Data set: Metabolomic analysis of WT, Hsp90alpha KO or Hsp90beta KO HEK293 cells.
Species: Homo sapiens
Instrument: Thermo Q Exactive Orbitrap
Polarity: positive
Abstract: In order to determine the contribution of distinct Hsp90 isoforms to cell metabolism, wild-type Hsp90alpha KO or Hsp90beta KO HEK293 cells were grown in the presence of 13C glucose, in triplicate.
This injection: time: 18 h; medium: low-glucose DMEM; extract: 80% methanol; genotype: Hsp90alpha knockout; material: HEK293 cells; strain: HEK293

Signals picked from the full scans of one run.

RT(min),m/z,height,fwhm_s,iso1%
1.87,396.331,4.4e4,16,-
1.87,119.085,3.4e4,10,-
1.87,766.535,3.4e4,11,-
1.87,187.096,3.2e4,22,-
1.87,445.334,3.0e4,11,-
1.87,365.217,3.0e4,15,-
1.89,404.206,4.0e5,15,29
1.89,338.217,2.9e5,14,18
1.89,324.201,2.3e5,14,-
1.89,310.258,1.6e5,15,23
1.89,359.239,1.5e5,15,-
1.89,280.175,1.1e5,14,-
1.89,473.264,9.8e4,16,32
1.89,368.228,9.6e4,11,-
1.89,263.148,6.8e4,12,-
1.89,243.183,4.6e4,14,-
1.89,760.460,4.4e4,17,62
1.89,512.985,4.4e4,11,-
1.89,224.958,2.9e4,10,-
1.89,484.383,2.8e4,12,-
1.89,513.418,2.8e4,12,-
1.91,387.179,2.5e5,15,32
1.91,716.434,1.1e5,14,73
1.91,738.447,6.5e4,20,86
1.91,224.452,3.3e4,11,-
1.91,84.057,3.1e4,41,-
1.93,284.185,2.6e5,15,17
1.93,584.857,1.2e5,19,-
1.93,294.191,6.7e4,10,-
1.93,405.223,3.1e4,14,-
1.95,694.421,1.5e5,14,59
1.95,256.190,8.7e4,17,-
1.95,370.280,8.3e4,15,30
1.95,379.248,5.3e4,14,-
1.95,252.159,5.2e4,11,-
1.95,325.205,3.4e4,12,-
1.95,400.289,2.8e4,11,-
1.97,606.369,2.2e5,17,65
1.97,628.382,1.9e5,19,59
1.97,650.395,1.6e5,19,77
1.97,312.237,1.5e5,11,-
1.97,316.211,1.2e5,16,20
1.97,356.264,8.9e4,12,-
1.97,326.254,7.5e4,15,-
1.97,445.232,5.3e4,14,40
1.97,295.210,3.8e4,11,-
1.99,584.356,1.7e5,19,22
1.99,672.408,1.6e5,16,63
1.99,562.343,1.5e5,21,55
1.99,251.185,1.2e5,14,-
1.99,281.195,9.3e4,10,-
1.99,342.248,8.0e4,12,-
1.99,268.211,6.9e4,12,-
1.99,421.258,5.0e4,14,36
1.99,191.164,4.4e4,20,-
2.01,207.159,5.3e4,14,-
2.01,399.245,4.4e4,16,-
2.03,237.169,3.5e5,11,14
2.03,254.196,2.1e5,11,14
2.03,540.329,1.3e5,19,52
2.03,652.410,6.5e4,15,34
2.03,692.405,4.9e4,18,-
2.03,225.196,4.5e4,19,-
2.03,377.232,3.5e4,13,-
2.05,238.143,9.9e4,15,-
2.05,629.384,4.5e4,20,-
2.05,215.091,3.2e4,8,-
2.05,736.431,3.0e4,19,-
2.07,518.316,8.3e4,20,57
2.07,328.232,3.1e4,15,-
2.09,193.143,2.0e5,13,13
2.09,284.206,8.1e4,10,-
2.09,210.170,7.7e4,13,-
2.09,496.303,6.3e4,22,41
2.12,223.154,1.6e5,11,-
2.12,240.180,1.5e5,10,-
2.12,197.165,1.2e5,24,-
2.12,608.384,6.9e4,15,32
2.12,648.379,6.8e4,17,38
2.12,474.290,3.3e4,20,52
2.14,520.332,1.1e5,17,28
2.14,564.358,9.4e4,15,34
2.14,560.327,7.5e4,14,30
2.14,604.353,7.3e4,17,34
2.16,179.128,2.7e5,12,11
2.16,476.306,1.4e5,14,22
2.18,432.280,1.4e5,13,23
2.18,196.154,1.3e5,12,-
2.18,516.301,5.8e4,14,29
2.22,196.133,3.6e5,14,12
2.24,388.253,1.5e5,13,15
2.24,152.107,1.1e5,13,-
2.24,230.248,7.0e4,20,21
2.24,472.275,4.6e4,14,-
2.27,308.206,1.1e5,12,16
2.27,456.279,4.0e4,14,-
2.29,412.253,1.6e5,13,19
2.29,128.107,9.1e4,28,-
2.29,291.180,3.3e4,13,-
2.31,344.227,1.0e5,14,18
2.35,338.217,1.5e5,15,18
2.35,300.201,1.1e5,13,17
2.38,368.227,4.0e5,13,17
2.38,283.175,3.7e4,13,-
2.40,398.238,3.4e4,15,-
2.44,343.295,5.9e4,24,-
2.46,307.175,7.8e4,16,16
2.49,239.148,8.9e4,16,-
2.49,256.175,7.9e4,13,-
2.49,173.080,3.1e4,42,-
2.51,272.131,3.7e4,16,30
2.53,354.212,1.2e5,16,18
2.53,186.112,3.8e4,47,-
2.53,329.158,3.7e4,27,-
2.55,192.159,1.7e5,19,11
2.64,144.048,1.5e5,23,-
2.64,155.118,1.0e5,24,-
2.64,114.087,4.5e4,7,-
2.64,212.149,3.2e4,20,-
2.66,310.185,3.2e5,13,16
2.66,227.175,1.9e5,15,15
2.66,195.123,1.4e5,20,-
2.66,280.175,8.9e4,17,-
2.66,204.105,5.4e4,12,-
2.66,293.159,5.2e4,16,-
2.66,265.111,4.2e4,24,-
2.66,114.095,3.0e4,20,-
2.69,198.862,4.7e4,179,-
2.69,263.149,4.5e4,15,-
2.71,160.076,3.7e5,20,12
2.73,86.024,4.9e4,214,-
2.80,198.052,6.7e4,16,-
2.80,169.076,3.0e4,17,-
2.82,266.159,1.7e5,9,10
2.82,271.115,5.9e4,9,-
2.82,121.974,4.4e4,205,-
2.84,249.133,1.8e5,9,11
2.89,151.096,2.2e5,17,5
2.89,168.123,8.2e4,23,-
2.89,245.186,5.9e4,9,-
2.89,244.190,5.2e4,8,-
2.89,190.089,3.9e4,7,-
2.89,226.180,3.0e4,11,-
2.93,100.039,6.1e4,218,-
3.00,161.071,3.1e4,32,-
3.15,181.108,3.2e4,32,-
3.17,303.113,3.1e5,36,11
3.17,301.106,1.7e5,40,31
3.17,146.060,3.2e4,48,-
3.24,203.183,3.3e4,41,-
3.26,124.059,1.8e5,33,-
3.31,202.180,2.9e5,50,-
3.35,175.034,1.1e5,38,-
3.46,165.925,7.4e4,190,-
3.57,225.881,3.1e4,153,-
3.59,223.884,4.4e4,186,-
3.62,260.185,4.9e4,46,-
3.64,126.066,1.1e5,25,-
3.73,134.060,1.7e5,5,-
3.75,302.196,2.0e5,38,17
3.77,263.096,1.1e5,29,-
3.79,170.073,1.1e5,9,-
3.79,96.922,3.2e4,181,-
3.81,170.070,4.1e4,21,-
3.86,193.097,3.5e4,18,-
3.88,192.063,7.0e4,17,-
3.90,124.076,8.2e4,23,-
3.90,171.078,6.1e4,16,-
3.92,196.865,4.7e4,168,-
3.94,151.061,6.9e4,25,19
3.94,170.091,4.9e4,23,-
3.94,188.128,4.4e4,62,-
4.01,214.942,5.5e4,190,-
4.14,132.102,3.1e5,223,-
4.18,246.156,5.2e4,33,-
4.18,246.159,4.5e4,37,-
4.18,151.061,4.3e4,34,-
4.20,283.122,1.8e5,36,14
4.20,150.055,1.2e5,21,-
4.20,253.092,4.1e4,30,-
4.25,268.152,5.8e4,46,18
4.25,187.096,3.7e4,38,-
4.36,246.180,3.6e4,25,-
4.38,77.070,3.7e4,28,-
4.40,198.010,6.9e4,223,-
4.42,180.102,4.5e4,34,-
4.42,206.117,3.8e4,28,-
4.49,172.133,4.7e4,34,-
4.58,244.154,9.0e4,33,-
4.67,240.102,1.6e5,22,14
4.73,150.112,1.1e5,8,-
4.73,216.939,3.5e4,193,-
4.75,123.092,9.4e4,11,-
4.84,256.143,3.9e4,22,-
4.86,254.136,8.2e4,22,15
4.86,173.081,2.8e4,28,-
4.88,85.028,3.0e4,26,-
4.91,251.077,8.4e4,22,12
4.91,233.151,3.6e4,20,-
4.93,321.010,3.1e4,21,-
4.97,174.055,1.8e5,18,-
4.97,236.032,1.6e5,21,11
4.97,293.991,4.1e4,21,-
4.97,273.059,3.2e4,24,-
4.99,174.112,5.5e4,29,-
4.99,257.113,4.0e4,21,-
4.99,177.122,2.8e4,17,-
5.13,148.993,8.9e4,208,-
5.21,229.154,8.9e4,49,-
5.24,225.029,8.6e4,95,-
5.28,192.944,3.1e4,38,-
5.30,107.967,1.3e5,204,-
5.30,114.061,3.2e4,7,-
5.33,114.061,4.8e4,21,-
5.39,114.062,8.1e4,8,-
5.44,114.070,1.2e5,16,10
5.44,114.069,1.1e5,16,11
5.46,152.022,1.6e5,18,-
5.46,271.092,8.2e4,18,13
5.46,221.025,4.4e4,14,-
5.48,249.107,2.4e5,14,9
5.48,115.063,1.8e5,17,-
5.48,175.086,5.7e4,22,-
5.48,194.006,5.5e4,17,-
5.48,253.060,5.3e4,21,-
5.48,86.071,5.0e4,19,-
5.50,177.074,1.8e5,18,-
5.50,172.119,1.8e5,18,-
5.50,158.030,4.9e4,17,-
5.50,148.042,3.5e4,14,-
5.50,228.122,2.8e4,14,-
5.52,108.081,4.2e5,101,-
5.52,233.149,4.3e4,18,-
5.52,326.207,3.0e4,46,-
5.54,128.953,3.2e5,63,-
5.54,85.028,7.3e4,5,-
5.54,293.074,4.3e4,19,-
5.56,166.072,1.1e5,23,-
5.56,192.102,2.9e4,34,-
5.59,268.111,4.2e4,20,-
5.59,111.092,3.4e4,70,-
5.61,132.102,3.3e5,14,-
5.61,248.980,6.5e4,14,-
5.61,197.128,6.1e4,13,-
5.63,85.028,1.7e5,5,-
5.65,74.096,3.7e5,103,-
5.65,267.108,3.4e5,16,-
5.67,218.153,2.8e5,16,-
5.67,262.981,1.3e5,51,-
5.67,238.987,7.0e4,75,-
5.67,199.039,5.9e4,71,-
5.67,220.970,5.0e4,48,-
5.67,289.090,4.0e4,13,-
5.67,180.978,3.7e4,18,-
5.69,219.136,3.9e5,18,-
5.69,105.042,3.3e5,9,-
5.69,247.004,6.9e4,50,-
5.69,127.641,4.4e4,15,-
5.69,127.192,4.0e4,9,-
5.71,128.953,3.9e5,44,-
5.71,159.065,2.6e5,16,-
5.71,85.028,2.2e5,13,-
5.71,435.270,1.1e5,13,14
5.71,206.027,9.2e4,34,-
5.71,304.007,5.8e4,33,-
5.71,263.031,3.4e4,11,-
5.71,127.195,3.3e4,11,-
5.71,127.643,3.1e4,9,-
5.73,256.094,6.6e4,13,-
5.73,206.055,5.3e4,112,-
5.73,144.927,5.0e4,51,-
5.73,127.649,5.0e4,5,-
5.73,197.960,4.3e4,16,-
5.73,172.097,3.4e4,91,-
5.73,302.973,3.3e4,40,-
5.73,279.963,3.3e4,13,-
5.75,179.994,5.4e4,92,-
5.75,357.133,3.2e4,16,-
5.77,218.124,2.4e5,19,-
5.77,218.156,1.1e5,19,-
5.77,181.047,5.9e4,18,-
5.77,127.639,5.1e4,13,-
5.77,168.946,4.7e4,46,-
5.77,218.068,3.1e4,13,-
5.80,88.076,3.5e5,18,6
5.80,218.162,4.9e4,11,-
5.80,218.112,4.4e4,19,-
5.80,216.171,3.6e4,8,-
5.80,285.082,3.3e4,14,-
5.80,451.596,2.8e4,11,-
5.82,215.139,9.7e4,15,-
5.82,241.154,8.8e4,18,-
5.82,212.043,4.1e4,88,-
5.82,390.348,2.8e4,271,-
5.84,175.045,7.3e4,14,-
5.84,231.143,2.8e4,13,-
5.86,189.123,7.9e4,18,-
5.86,191.022,6.0e4,12,-
5.86,213.004,3.7e4,13,-
5.88,232.049,1.6e5,14,-
5.88,216.072,5.8e4,13,-
5.88,229.987,3.3e4,13,-
5.90,229.154,1.3e5,18,-
5.90,189.073,1.1e5,13,-
5.90,327.032,5.4e4,15,-
5.90,386.086,5.1e4,14,-
5.90,291.055,3.7e4,13,-
5.90,127.123,3.5e4,18,-
5.92,126.066,5.8e4,33,-
5.92,184.108,4.0e4,18,-
5.92,269.074,3.5e4,14,-
5.92,402.212,3.2e4,10,-
5.94,146.117,1.1e5,20,-
5.97,164.930,5.1e4,137,-
6.05,137.046,2.3e5,18,9
6.05,200.176,1.1e5,16,13
6.05,159.028,6.2e4,16,-
6.07,165.925,3.9e4,29,-
6.10,139.098,2.1e5,18,-
6.10,241.060,1.8e5,17,-
6.10,236.022,7.2e4,9,-
6.12,200.034,2.8e5,16,8
6.12,184.057,9.6e4,18,-
6.12,180.102,9.4e4,16,-
6.12,219.040,4.0e4,12,-
6.12,181.039,3.2e4,16,-
6.14,225.083,6.3e4,16,-
6.14,203.062,6.1e4,12,-
6.14,241.010,5.8e4,13,27
6.14,217.016,5.5e4,16,-
6.14,146.019,5.2e4,194,-
6.14,225.034,4.3e4,10,-
6.14,260.066,3.7e4,10,-
6.14,257.992,3.5e4,16,-
6.14,220.044,3.0e4,12,-
6.14,244.089,2.8e4,10,-
6.16,100.039,4.1e4,37,-
6.16,492.195,3.3e4,20,-
6.16,244.035,2.9e4,18,-
6.18,470.213,8.8e4,18,23
6.18,238.936,4.6e4,46,-
6.18,233.948,3.2e4,14,-
6.21,222.005,2.8e5,59,-
6.27,112.050,2.1e5,22,-
6.27,228.097,1.2e5,18,-
6.29,86.024,3.1e4,35,-
6.31,200.128,5.2e4,40,-
6.31,368.038,4.4e4,10,-
6.34,132.102,3.6e5,29,-
6.34,144.102,2.9e5,20,9
6.34,268.008,7.9e4,26,-
6.34,311.084,4.6e4,19,-
6.34,292.053,4.5e4,11,-
6.36,149.059,1.6e5,5,-
6.36,286.036,1.0e5,19,-
6.36,250.079,9.8e4,15,-
6.36,327.062,8.6e4,20,-
6.36,103.054,5.4e4,6,-
6.36,473.096,4.7e4,10,-
6.36,250.042,4.5e4,9,-
6.36,330.037,4.0e4,32,-
6.38,189.123,1.2e5,19,-
6.38,419.055,3.3e4,10,-
6.38,270.058,2.8e4,11,-
6.40,292.109,1.4e5,14,-
6.40,238.012,1.2e5,15,-
6.40,146.081,3.4e4,47,-
6.42,105.042,4.0e5,40,-
6.42,241.022,1.3e5,15,-
6.42,150.077,4.3e4,15,-
6.42,425.072,4.2e4,10,-
6.42,428.082,4.0e4,9,-
6.44,264.054,2.0e5,20,14
6.44,166.075,1.3e5,21,-
6.44,295.027,1.1e5,22,-
6.44,251.076,1.0e5,16,-
6.44,166.073,8.6e4,16,-
6.44,107.049,7.0e4,15,-
6.44,397.074,5.9e4,10,-
6.44,77.038,5.8e4,6,-
6.44,562.175,5.6e4,16,-
6.44,186.185,4.4e4,38,-
6.44,169.079,4.1e4,68,-
6.44,572.137,3.2e4,12,-
6.44,79.054,3.2e4,10,-
6.44,156.102,3.1e4,58,-
6.44,451.113,2.9e4,7,-
6.46,149.059,3.1e5,6,14
6.46,518.213,2.3e5,12,40
6.46,578.154,2.0e5,16,-
6.46,286.086,1.3e5,17,18
6.46,432.120,9.6e4,16,24
6.46,204.042,9.4e4,10,-
6.46,194.084,8.8e4,34,-
6.46,557.176,7.0e4,15,-
6.46,331.164,6.9e4,9,-
6.46,584.171,6.5e4,14,44
6.46,226.023,6.0e4,21,-
6.46,172.152,5.7e4,70,-
6.46,91.054,5.4e4,15,-
